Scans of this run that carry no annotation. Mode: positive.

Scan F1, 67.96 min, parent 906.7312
(183.994 9999) / (283.226 304)
(429.129 407) / (592.584 316)
(723.684 1324) / (824.747 476)
(846.155 431) / (847.063 1658)
(847.783 6703) / (848.499 370)
(862.627 334) / (863.718 538)
(888.760 1329)

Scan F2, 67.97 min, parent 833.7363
(125.000 518) / (184.073 9999)
(185.077 2363) / (186.078 1238)

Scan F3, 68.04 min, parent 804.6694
(184.001 9999) / (185.065 3061)
(186.039 662) / (503.700 300)
(507.474 358) / (519.463 311)
(523.730 315) / (533.463 1013)
(545.732 382) / (575.582 704)
(581.362 353) / (591.316 392)
(619.605 428) / (745.709 345)
(786.845 2395) / (787.779 444)

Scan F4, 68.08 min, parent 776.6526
(184.095 5624) / (446.523 1009)
(465.404 716) / (473.445 660)
(493.419 2883) / (494.508 7343)
(501.596 576) / (502.504 787)
(519.465 1712) / (520.497 4453)
(521.539 2549) / (522.510 3823)
(529.715 624) / (530.569 1639)
(538.566 705) / (547.541 998)
(548.501 5580) / (550.581 1219)
(575.643 1407) / (576.515 7157)
(578.446 604) / (603.884 2374)
(604.654 9999) / (624.892 629)
(632.689 3230) / (652.793 982)
(733.632 640) / (758.780 7592)

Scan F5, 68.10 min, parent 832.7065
(183.994 9999) / (185.088 1466)
(186.049 842) / (560.618 323)
(576.609 375) / (577.507 307)
(647.697 791) / (691.823 760)
(705.689 483) / (706.558 4006)
(745.683 313) / (773.225 435)
(814.745 1102) / (815.806 983)

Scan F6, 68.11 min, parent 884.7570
(184.055 9362) / (423.448 3430)
(425.421 2212) / (439.401 4312)
(453.486 2725) / (537.667 6173)
(551.575 3690) / (565.627 6530)
(600.582 2264) / (601.700 2007)
(603.586 3793) / (605.520 3938)
(628.533 3754) / (629.558 4159)
(631.663 8932) / (657.646 3659)
(683.658 2206) / (685.320 2456)
(693.803 3880) / (799.720 2165)
(824.622 3366) / (825.630 2720)
(826.662 2517) / (855.818 2599)
(856.885 2204) / (865.745 2328)
(866.938 9999) / (867.880 4944)

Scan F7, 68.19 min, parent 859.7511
(125.000 568) / (184.073 9999)
(185.077 1747) / (186.077 1088)

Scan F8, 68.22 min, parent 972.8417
(574.563 9999) / (590.587 1911)
(604.517 2355) / (645.556 2310)
(647.626 1710) / (667.719 2205)
(687.511 2448) / (688.371 4205)
(697.725 3824) / (704.846 2543)
(742.670 1812) / (744.516 1971)
(745.601 1760) / (772.636 2840)
(785.812 1762) / (802.932 1897)
(837.136 2081) / (849.259 2660)
(853.887 1939) / (885.723 1729)
(909.703 4984) / (912.174 2423)
(912.837 5845) / (913.896 3069)
(954.132 5110) / (954.871 7663)
(955.838 5656) / (958.352 2413)

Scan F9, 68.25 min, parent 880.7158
(183.999 9999) / (535.475 382)
(594.586 353) / (614.497 412)
(697.631 336) / (739.686 581)
(820.662 2176) / (821.652 8720)
(822.538 405) / (837.775 943)
(863.823 316)

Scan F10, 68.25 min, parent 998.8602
(313.257 2995) / (339.255 427)
(401.162 656) / (427.318 2245)
(537.540 9999) / (555.518 4948)
(563.692 562) / (574.355 317)
(581.577 307) / (605.680 518)
(725.506 305) / (739.703 728)
(938.980 529) / (963.259 685)
(963.999 601) / (980.200 758)
(980.993 920) / (981.869 1043)
(998.868 4592)

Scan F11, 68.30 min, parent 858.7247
(183.980 9999) / (184.977 2344)
(185.972 871) / (576.508 322)
(717.688 2230) / (840.774 573)
(841.682 485)

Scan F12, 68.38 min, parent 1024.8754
(313.240 1445) / (339.342 2079)
(427.427 1680) / (504.543 424)
(563.595 9999) / (577.577 373)
(581.556 2973) / (624.696 843)
(765.714 537) / (768.680 311)
(940.018 364) / (964.815 923)
(965.793 539) / (980.917 305)
(989.962 2062) / (995.538 308)
(1006.250 2519) / (1007.060 2712)
(1008.286 509)

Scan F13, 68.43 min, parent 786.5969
(184.030 9999) / (264.251 1111)
(392.373 2748) / (482.258 515)
(489.531 621) / (502.467 1622)
(504.581 1051) / (516.597 463)
(517.560 1328) / (518.793 630)
(529.915 903) / (530.576 2366)
(532.494 667) / (543.457 699)
(544.540 2114) / (546.450 905)
(557.722 1080) / (558.648 4148)
(572.601 1780) / (586.605 1288)
(600.506 516) / (642.908 602)
(724.700 582) / (742.660 530)
(743.704 584) / (750.876 721)
(768.758 4896) / (769.643 779)

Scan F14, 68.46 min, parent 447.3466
(99.093 1104) / (141.097 6264)
(148.967 380) / (289.089 9999)
(307.174 2776) / (429.350 547)

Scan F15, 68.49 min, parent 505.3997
(135.138 2240) / (215.194 3654)
(247.273 2477) / (252.766 2859)
(283.112 6137) / (287.112 1296)
(328.658 1655) / (371.212 4055)
(412.281 1478) / (417.880 2254)
(431.395 1308) / (433.498 3686)
(441.878 2759) / (447.295 2912)
(448.530 2395) / (461.063 5024)
(463.339 4099) / (473.521 2234)
(475.033 9999) / (487.356 7948)
(489.257 3308) / (492.168 2986)

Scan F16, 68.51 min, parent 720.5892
(183.948 9999) / (594.489 447)
(701.713 628) / (702.686 1079)

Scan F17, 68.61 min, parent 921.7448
(287.302 536) / (311.232 554)
(312.236 749) / (339.321 346)
(573.580 326) / (574.814 835)
(575.596 5712) / (576.555 9745)
(578.641 330) / (593.475 355)
(596.378 466) / (598.616 349)
(599.450 890) / (600.549 1478)
(601.616 2344) / (602.637 3042)
(621.606 1076) / (622.600 2807)
(624.606 1378) / (625.543 616)
(738.714 1282) / (792.576 335)
(836.839 371) / (861.844 330)
(862.816 1924) / (863.731 691)
(904.818 9999) / (905.974 413)

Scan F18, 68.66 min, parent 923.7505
(305.002 2119) / (311.380 848)
(464.474 707) / (492.470 786)
(539.172 947) / (554.713 772)
(575.666 1960) / (576.595 5014)
(577.508 8915) / (578.679 4499)
(582.364 875) / (599.498 2571)
(600.474 1290) / (649.775 758)
(650.749 1853) / (652.570 1157)
(668.615 954) / (673.878 827)
(839.035 1944) / (855.584 774)
(863.952 1269) / (864.797 1963)
(887.429 1252) / (888.625 1234)
(904.830 1276) / (905.798 4028)
(906.995 9999) / (908.093 1931)

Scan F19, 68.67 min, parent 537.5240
(123.093 4652) / (141.116 7408)
(149.102 4803) / (171.077 3336)
(281.307 9999) / (284.107 7755)
(286.309 2932) / (298.981 3062)
(308.207 2731) / (334.279 4524)
(341.393 2911) / (412.118 4721)
(441.194 1915) / (517.196 6521)

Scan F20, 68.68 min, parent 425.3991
(85.118 1191) / (95.031 588)
(99.131 2709) / (109.133 1213)
(113.044 2755) / (125.163 423)
(127.149 3972) / (137.145 450)
(139.129 498) / (140.997 2619)
(151.148 544) / (155.200 2994)
(167.005 432) / (169.199 2111)
(179.202 1109) / (183.202 826)
(185.110 1277) / (205.048 585)
(217.234 482) / (225.195 4346)
(263.332 5334) / (281.315 9999)
(338.980 460) / (365.237 857)
(369.351 627) / (383.187 647)
(407.319 4539) / (408.377 516)

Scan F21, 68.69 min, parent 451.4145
(95.099 1376) / (109.145 1373)
(123.073 2176) / (125.138 760)
(127.055 438) / (135.142 2339)
(137.120 1077) / (145.108 314)
(149.153 1864) / (151.161 668)
(161.093 336) / (163.205 1438)
(177.140 1632) / (181.182 388)
(191.097 908) / (193.237 1380)
(205.185 592) / (207.207 546)
(209.181 446) / (213.189 353)
(233.158 719) / (251.300 729)
(289.244 5288) / (307.293 9999)
(377.443 1088) / (391.094 629)
(433.366 986) / (443.212 637)

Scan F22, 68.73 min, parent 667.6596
(271.215 2554) / (283.242 3744)
(311.183 9999) / (312.246 5940)
(327.241 3589) / (339.321 2350)
(379.414 2151) / (407.337 2386)
(447.379 2735) / (449.474 2995)
(461.560 2297) / (475.447 4175)
(489.514 2320) / (503.575 2923)
(517.633 2212) / (519.528 2223)
(543.605 3526) / (557.621 4256)
(559.460 2089) / (571.605 2868)
(583.570 2565) / (585.642 6366)
(597.519 4742) / (611.450 3918)
(625.603 3186) / (631.789 2070)
(649.603 8959) / (650.686 2121)

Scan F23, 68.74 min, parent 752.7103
(339.352 684) / (361.357 1963)
(364.130 3737) / (389.390 1023)
(390.337 499) / (392.251 9999)
(451.469 362) / (452.476 378)
(453.503 1743) / (481.347 387)
(493.377 377) / (509.434 334)
(590.620 439) / (591.500 664)
(611.476 755) / (640.649 307)
(654.479 1633) / (655.661 692)
(692.626 429) / (693.573 534)
(694.784 456) / (709.620 1150)
(710.501 316) / (717.214 1020)
(717.836 2220) / (734.022 399)
(734.715 4704) / (735.557 4816)

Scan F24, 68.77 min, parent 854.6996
(184.059 4608) / (261.187 2034)
(337.267 670) / (343.191 1411)
(475.339 575) / (476.684 649)
(509.515 897) / (514.546 1139)
(523.460 1970) / (551.138 1674)
(556.530 1372) / (562.273 970)
(571.488 564) / (572.788 921)
(597.522 2036) / (598.611 3629)
(600.533 4185) / (614.474 973)
(646.696 1286) / (654.777 956)
(726.816 1033) / (756.755 822)
(793.456 1152) / (794.653 1583)
(795.790 9999) / (797.039 1217)
(825.784 1510) / (836.900 5197)

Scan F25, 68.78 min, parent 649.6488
(127.070 1216) / (141.122 2302)
(155.087 3561) / (169.085 3815)
(183.165 3028) / (197.191 1395)
(211.111 2927) / (225.251 2570)
(239.231 4360) / (253.223 3938)
(257.222 937) / (267.235 2278)
(281.281 2830) / (297.211 7055)
(309.115 1655) / (337.293 5719)
(351.326 450) / (375.370 6944)
(381.403 501) / (387.426 578)
(393.322 9999) / (407.422 445)
(589.527 664) / (591.463 706)
(593.408 659) / (631.104 1720)
(631.793 2770) / (632.656 1473)

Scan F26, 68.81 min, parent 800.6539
(184.096 9999) / (236.245 1369)
(250.254 2235) / (264.289 1625)
(295.196 855) / (516.547 2715)
(517.491 1103) / (518.535 1669)
(530.739 631) / (532.529 709)
(543.474 843) / (544.636 5491)
(545.647 1266) / (546.753 487)
(547.445 2611) / (548.442 2642)
(558.600 2189) / (560.569 910)
(564.880 996) / (571.545 2649)
(572.480 5562) / (600.599 549)
(659.686 1061) / (741.850 1741)
(757.724 621) / (764.881 796)
(782.792 1679) / (783.935 562)

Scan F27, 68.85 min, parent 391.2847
(99.067 2153) / (135.923 907)
(137.150 2198) / (149.051 1292)
(184.077 944) / (195.227 918)
(201.084 704) / (237.240 706)
(249.259 2018) / (261.052 2367)
(265.331 938) / (267.095 1396)
(271.222 1303) / (276.987 564)
(279.279 9999) / (317.262 922)
(329.368 404) / (331.279 2252)
(333.238 1386) / (356.041 681)
(362.693 524) / (373.354 1750)

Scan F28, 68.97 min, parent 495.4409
(109.150 414) / (123.099 451)
(125.116 112) / (137.169 352)
(151.078 86) / (165.154 98)
(183.112 997) / (193.174 138)
(211.134 1886) / (221.279 72)
(239.186 1306) / (439.195 434)
(495.448 9999)

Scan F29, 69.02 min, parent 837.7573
(184.065 551) / (229.132 743)
(427.416 606) / (467.493 902)
(513.305 723) / (535.632 656)
(539.709 518) / (555.545 1333)
(563.759 487) / (569.497 1287)
(570.176 567) / (581.433 707)
(583.551 1233) / (595.900 752)
(597.654 451) / (609.562 997)
(610.647 900) / (653.814 498)
(654.668 872) / (759.697 455)
(778.702 9999) / (779.756 1968)
(795.232 860) / (809.454 756)
(815.282 860) / (819.954 3354)
(820.938 1166) / (824.356 641)

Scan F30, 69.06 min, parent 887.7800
(124.999 367) / (184.073 9999)
(185.077 727) / (632.532 402)
(634.548 512)

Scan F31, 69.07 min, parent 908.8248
(95.086 415) / (184.073 9999)
(185.077 1377) / (186.078 495)
(283.263 1443) / (311.295 1108)
(563.503 1279)

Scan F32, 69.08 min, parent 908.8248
(184.134 1136) / (255.163 1107)
(283.241 3504) / (284.281 1564)
(285.342 964) / (311.358 4441)
(485.346 1207) / (505.204 882)
(529.553 936) / (558.402 1678)
(563.675 9999) / (625.682 1064)
(642.752 942) / (655.491 1381)
(681.441 1145) / (709.526 910)
(725.651 2700) / (726.710 1343)
(741.914 1438) / (849.073 1225)
(849.759 6928) / (850.634 1850)
(852.758 1156) / (865.722 2159)
(878.070 982) / (890.360 5423)
(890.980 1468) / (891.938 2800)

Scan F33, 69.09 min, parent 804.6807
(257.273 306) / (285.331 381)
(313.300 305) / (407.292 506)
(474.146 1472) / (484.543 321)
(492.328 320) / (502.549 1373)
(508.423 316) / (521.402 1450)
(522.531 4018) / (536.630 406)
(547.633 4550) / (548.551 4650)
(549.599 1426) / (550.651 2387)
(551.536 307) / (575.682 2229)
(576.593 9999) / (578.517 939)
(594.605 406) / (603.711 604)
(604.645 2284) / (674.621 575)
(786.762 4753)

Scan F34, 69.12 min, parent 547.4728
(135.110 626) / (137.106 508)
(149.137 330) / (153.101 197)
(161.087 187) / (163.185 150)
(177.190 149) / (209.160 476)
(211.148 326) / (219.185 676)
(237.224 2397) / (238.275 196)
(245.266 192) / (247.250 260)
(263.281 365) / (265.258 643)
(279.329 180) / (283.176 150)
(285.308 148) / (293.165 739)
(295.127 226) / (311.214 1156)
(319.257 626) / (339.398 379)
(473.540 597) / (474.409 149)
(491.553 211) / (547.465 9999)

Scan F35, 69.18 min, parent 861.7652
(523.705 9999) / (533.475 4757)
(605.733 3403) / (674.724 6876)
(715.718 4684) / (817.720 3340)
(844.759 6807)

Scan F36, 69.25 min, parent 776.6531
(523.330 7061) / (524.229 4455)
(718.774 9999) / (751.870 2006)
(770.588 5181) / (774.452 3685)

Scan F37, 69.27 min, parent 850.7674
(547.471 877) / (548.390 429)
(549.528 2680) / (550.595 1584)
(551.486 2307) / (552.578 1203)
(553.580 641) / (569.460 8700)
(571.580 7177) / (573.557 478)
(575.538 1564) / (576.540 1355)
(577.535 2910) / (578.587 2182)
(579.583 1528) / (595.465 3657)
(597.506 9999) / (599.566 545)
(601.548 626) / (603.569 853)
(604.616 920) / (605.514 703)
(623.507 5122) / (625.613 782)
(791.585 5761) / (792.753 369)
(833.765 4277) / (850.770 778)

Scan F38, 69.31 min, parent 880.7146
(184.005 7223) / (494.452 320)
(526.303 320) / (542.528 331)
(560.571 433) / (565.743 804)
(573.727 903) / (576.571 478)
(594.408 369) / (595.715 955)
(596.477 1782) / (597.612 2685)
(598.578 5475) / (599.581 1558)
(600.728 493) / (603.684 375)
(613.781 414) / (624.434 1151)
(625.485 1217) / (626.682 1274)
(673.885 352) / (697.746 331)
(820.663 2010) / (821.722 9999)
(824.856 441) / (837.785 693)
(853.159 350) / (862.810 776)

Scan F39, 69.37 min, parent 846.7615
(278.865 777) / (384.196 705)
(400.436 1241) / (536.637 1320)
(547.560 6930) / (549.562 5975)
(551.642 3628) / (573.579 8078)
(574.991 719) / (575.708 4604)
(577.648 2398) / (589.513 1001)
(594.357 2500) / (595.641 933)
(601.704 2393) / (603.779 2402)
(634.182 1697) / (668.485 1176)
(702.474 973) / (705.588 1143)
(720.660 633) / (726.638 1152)
(760.587 926) / (791.826 969)
(811.822 863) / (816.776 3032)
(828.839 667) / (829.942 9999)

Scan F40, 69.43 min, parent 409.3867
(135.137 4611) / (153.084 5412)
(165.204 6509) / (189.212 3326)
(201.174 3855) / (213.176 9120)
(215.247 3954) / (216.109 6873)
(217.238 3215) / (219.192 6192)
(255.265 8875) / (297.262 3461)
(297.945 4324) / (299.312 3153)
(311.371 4731) / (313.705 1916)
(331.338 4722) / (335.262 4823)
(339.052 9999) / (345.198 4632)
(353.343 5687) / (377.312 3670)
(397.016 3472)

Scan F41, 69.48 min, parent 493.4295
(141.143 4653) / (149.186 2389)
(193.139 3875) / (265.294 5871)
(313.266 4796) / (321.269 3037)
(389.329 9999) / (434.348 2591)
(437.068 5160) / (465.129 9556)
(470.085 8942) / (475.665 4139)

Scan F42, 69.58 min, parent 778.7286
(184.073 9999) / (185.077 2480)
(186.078 1188)

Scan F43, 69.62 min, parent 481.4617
(113.128 787) / (121.138 1203)
(122.130 1324) / (123.162 3131)
(127.068 2904) / (138.085 3088)
(141.162 3218) / (150.191 1617)
(155.142 3525) / (164.169 873)
(170.016 729) / (183.210 3623)
(214.045 812) / (215.209 1151)
(219.164 843) / (225.285 7070)
(281.326 9999) / (290.312 2611)
(308.319 3642) / (309.302 8405)
(353.275 784) / (390.412 1439)
(422.410 1584) / (435.428 845)
(445.493 830) / (450.198 1209)
(463.469 873) / (472.785 1522)

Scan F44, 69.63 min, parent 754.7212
(99.075 1489) / (109.117 1477)
(124.105 1759) / (125.096 1659)
(146.983 3000) / (184.073 4148)
(203.965 2124) / (208.208 1744)
(235.082 1694) / (331.110 1759)
(336.776 1691) / (363.289 8124)
(365.299 2052) / (391.319 4899)
(392.297 2356) / (400.998 1866)
(477.747 2136) / (481.425 4731)
(495.442 6860) / (509.453 9999)
(537.488 2793) / (580.407 1615)
(613.563 2276) / (637.770 1710)
(656.498 3215) / (730.249 1993)

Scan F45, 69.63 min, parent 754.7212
(363.282 974) / (364.308 2648)
(391.391 915) / (392.338 6048)
(393.395 1813) / (453.486 1023)
(454.443 1144) / (455.495 1743)
(467.516 898) / (480.002 776)
(495.482 4095) / (509.579 6924)
(523.624 2517) / (537.516 1370)
(551.448 1316) / (564.661 1268)
(565.651 1582) / (613.654 5685)
(656.574 1098) / (694.960 2211)
(695.668 7760) / (696.781 2467)
(711.751 1268) / (719.605 1897)
(726.879 863) / (735.992 2997)
(736.717 8543) / (737.740 9999)

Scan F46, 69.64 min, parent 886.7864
(517.627 160) / (520.673 183)
(535.447 230) / (538.941 219)
(573.370 283) / (575.700 222)
(587.628 605) / (589.629 419)
(594.928 325) / (601.498 539)
(603.358 361) / (604.696 185)
(615.781 190) / (620.855 153)
(630.626 158) / (631.616 242)
(633.603 437) / (634.420 261)
(640.777 378) / (736.993 272)
(762.643 226) / (851.964 240)
(854.766 193) / (868.891 548)
(869.841 663) / (876.195 238)
(884.710 185) / (886.778 9999)

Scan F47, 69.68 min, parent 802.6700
(184.082 5854) / (292.361 2360)
(458.299 1099) / (464.319 811)
(524.658 2041) / (537.059 1691)
(545.411 3392) / (546.551 9514)
(559.658 2530) / (560.543 9999)
(568.392 1754) / (573.693 6579)
(574.626 6994) / (661.538 1779)
(718.741 4217) / (767.961 937)
(784.769 4612)

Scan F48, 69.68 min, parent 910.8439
(346.161 1104) / (466.364 1230)
(553.410 922) / (563.620 1553)
(577.714 1399) / (581.689 1131)
(589.457 7013) / (611.628 4651)
(626.519 2202) / (628.601 1568)
(629.611 1247) / (636.425 1151)
(638.701 913) / (650.597 1112)
(669.958 1079) / (768.694 2652)
(780.866 909) / (811.867 1469)
(824.563 1401) / (831.125 970)
(850.743 2180) / (854.757 1626)
(866.886 1345) / (876.779 1054)
(891.937 1851) / (892.838 9999)
(893.836 5992) / (901.552 1154)

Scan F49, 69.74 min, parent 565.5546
(113.049 2400) / (150.142 1110)
(166.116 2257) / (183.229 1793)
(211.175 1660) / (225.266 2074)
(239.226 9999) / (252.045 1944)
(253.213 6120) / (254.266 3886)
(301.670 2708) / (308.333 3201)
(309.296 3441) / (313.260 3310)
(314.778 2300) / (328.229 5628)
(357.370 4615) / (431.376 2113)
(461.877 1694) / (477.217 1428)
(495.134 1594) / (505.368 4552)
(509.276 3814) / (547.632 9236)
(563.289 3457)

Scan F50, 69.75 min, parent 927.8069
(576.616 400) / (577.588 1084)
(578.515 524) / (579.555 554)
(580.656 674) / (599.603 632)
(600.607 320) / (601.610 370)
(602.665 402) / (603.627 503)
(604.551 979) / (605.543 1162)
(606.576 945) / (626.608 617)
(627.551 1543) / (628.629 1500)
(629.607 380) / (630.655 501)
(645.508 660) / (653.654 445)
(654.674 371) / (655.566 485)
(656.611 480) / (671.632 513)
(869.796 314) / (892.821 463)
(909.833 769) / (910.795 9999)

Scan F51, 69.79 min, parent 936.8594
(283.280 2328) / (311.332 9999)
(352.110 1460) / (492.532 1870)
(591.562 1720) / (615.810 2678)
(625.796 1630) / (626.689 1297)
(633.634 2265) / (652.458 1298)
(653.227 1603) / (665.645 1290)
(679.563 1937) / (680.716 1635)
(683.402 1379) / (684.388 1274)
(709.458 1248) / (753.482 1570)
(877.608 8732) / (878.824 2057)
(882.145 1374) / (893.496 1774)
(894.934 1568) / (898.977 3029)
(902.094 2678) / (918.580 7239)
(919.439 4268) / (934.263 1507)

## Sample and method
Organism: Homo sapiens
Instrument: LTQ Orbitrap Velos
Study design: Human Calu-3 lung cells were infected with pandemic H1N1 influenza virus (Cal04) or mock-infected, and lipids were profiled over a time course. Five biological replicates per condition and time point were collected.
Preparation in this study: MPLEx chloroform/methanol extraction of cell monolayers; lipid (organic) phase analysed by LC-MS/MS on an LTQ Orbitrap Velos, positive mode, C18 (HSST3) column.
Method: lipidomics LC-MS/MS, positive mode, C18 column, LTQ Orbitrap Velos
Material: cultured lung cells, lipid extract
Extract: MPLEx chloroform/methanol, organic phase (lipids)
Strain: Calu-3
Time: 36 h
Treatment: mock infection
Study: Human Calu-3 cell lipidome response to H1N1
